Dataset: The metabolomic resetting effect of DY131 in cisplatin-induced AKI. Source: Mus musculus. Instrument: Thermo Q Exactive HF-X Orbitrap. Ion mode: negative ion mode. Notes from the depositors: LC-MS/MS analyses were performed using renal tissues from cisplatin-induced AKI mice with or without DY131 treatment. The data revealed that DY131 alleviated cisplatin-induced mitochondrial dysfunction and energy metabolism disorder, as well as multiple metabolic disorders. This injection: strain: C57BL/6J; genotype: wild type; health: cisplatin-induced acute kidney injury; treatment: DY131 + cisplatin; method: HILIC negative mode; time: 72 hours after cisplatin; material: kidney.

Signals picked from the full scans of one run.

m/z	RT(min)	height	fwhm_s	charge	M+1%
869.674	3.37	5.4e5	5	1	67
871.691	3.37	3.8e5	5	1	60
172.097	3.39	1.2e7	5	1	8
117.018	3.39	3.1e5	14	-	-
196.047	3.40	4.0e5	5	-	-
330.141	3.40	3.7e5	4	-	-
195.010	3.40	3.0e5	5	-	-
157.035	3.42	3.8e7	5	1	5
114.030	3.42	4.2e6	5	-	-
97.003	3.42	2.7e6	5	-	-
162.041	3.42	1.1e6	6	1	6
140.009	3.42	5.2e5	5	-	-
256.068	3.42	4.5e5	4	-	-
95.951	3.42	3.3e5	20	-	-
103.039	3.43	2.6e7	6	1	4
300.039	3.43	3.8e5	5	-	-
210.043	3.45	2.5e6	4	-	-
188.034	3.45	5.5e5	5	-	-
859.604	3.45	3.5e5	5	1	52
192.066	3.46	8.5e6	4	-	-
737.536	3.46	4.1e5	5	-	-
144.044	3.46	3.7e5	5	-	-
761.581	3.48	6.7e6	5	1	42
687.543	3.48	5.5e5	5	1	51
759.566	3.49	3.3e6	5	1	44
170.081	3.49	1.7e6	7	-	-
139.983	3.52	7.6e6	5	-	-
141.979	3.52	6.7e5	5	-	-
129.018	3.52	6.6e5	5	-	-
626.345	3.54	7.3e5	4	1	36
602.346	3.55	6.2e5	4	1	32
223.081	3.57	1.0e6	5	-	-
183.081	3.57	1.0e6	4	-	-
178.050	3.57	4.1e5	4	-	-
909.550	3.58	2.1e6	4	1	52
172.097	3.58	8.1e5	5	-	-
580.361	3.58	6.7e5	5	1	31
907.532	3.58	4.4e5	4	1	54
885.550	3.60	9.3e6	4	1	49
883.532	3.60	2.2e6	4	1	50
216.124	3.60	1.1e6	4	-	-
224.165	3.60	3.3e5	27	-	-
464.313	3.60	3.2e5	5	1	33
115.039	3.61	2.8e6	5	1	5
578.344	3.61	1.2e6	5	1	34
881.519	3.61	1.2e6	5	1	48
186.076	3.63	2.1e6	5	1	8
857.520	3.63	1.4e6	5	1	50
500.277	3.63	1.3e6	5	1	34
462.298	3.63	1.1e6	5	1	27
524.278	3.63	7.1e5	5	1	29
117.055	3.63	6.4e5	5	-	-
158.081	3.64	6.5e6	4	1	7
810.530	3.66	4.3e6	6	1	47
436.283	3.66	1.0e6	4	1	19
834.528	3.66	8.7e5	6	1	59
808.514	3.66	6.3e5	6	1	62
460.282	3.66	3.6e5	5	-	-
582.377	3.67	1.0e7	4	1	30
508.340	3.67	2.3e6	4	1	25
190.053	3.67	1.3e6	4	-	-
861.549	3.67	5.3e5	5	1	51
859.532	3.67	5.2e5	5	1	51
806.495	3.67	3.9e5	6	-	-
101.023	3.69	3.7e6	34	1	5
580.361	3.69	1.3e6	4	1	27
782.498	3.69	1.3e6	6	1	46
214.107	3.69	6.4e5	5	-	-
833.519	3.70	4.0e5	6	-	-
568.362	3.70	3.0e5	4	-	-
156.066	3.72	4.1e6	4	-	-
578.344	3.72	1.0e6	4	-	-
786.528	3.72	5.5e5	6	1	43
243.135	3.72	3.2e5	4	-	-
554.346	3.73	1.7e7	4	1	29
480.310	3.73	5.1e6	5	1	25
255.232	3.73	5.8e5	20	-	-
593.355	3.73	3.5e5	4	1	31
566.383	3.73	3.0e5	4	-	-
500.277	3.75	5.1e5	4	-	-
540.367	3.78	2.7e6	4	1	28
478.293	3.78	1.9e6	4	1	23
162.022	3.79	3.1e6	5	1	5
466.330	3.79	9.7e5	5	1	23
112.039	3.81	5.6e5	21	-	-
476.278	3.81	3.5e5	6	-	-
452.278	3.82	1.9e6	5	1	23
464.314	3.82	1.1e6	4	1	29
438.298	3.87	3.6e6	4	1	24
142.050	3.87	7.9e5	4	-	-
201.024	3.87	3.0e5	11	-	-
584.393	3.88	3.6e5	4	-	-
151.025	3.92	2.3e7	5	1	6
144.065	3.92	1.1e7	4	1	7
322.949	3.92	8.0e5	4	-	-
324.946	3.92	7.9e5	4	-	-
159.029	3.92	2.7e5	5	-	-
267.073	3.95	1.1e8	5	1	11
535.154	3.95	4.9e6	5	1	23
330.069	3.95	9.6e5	5	-	-
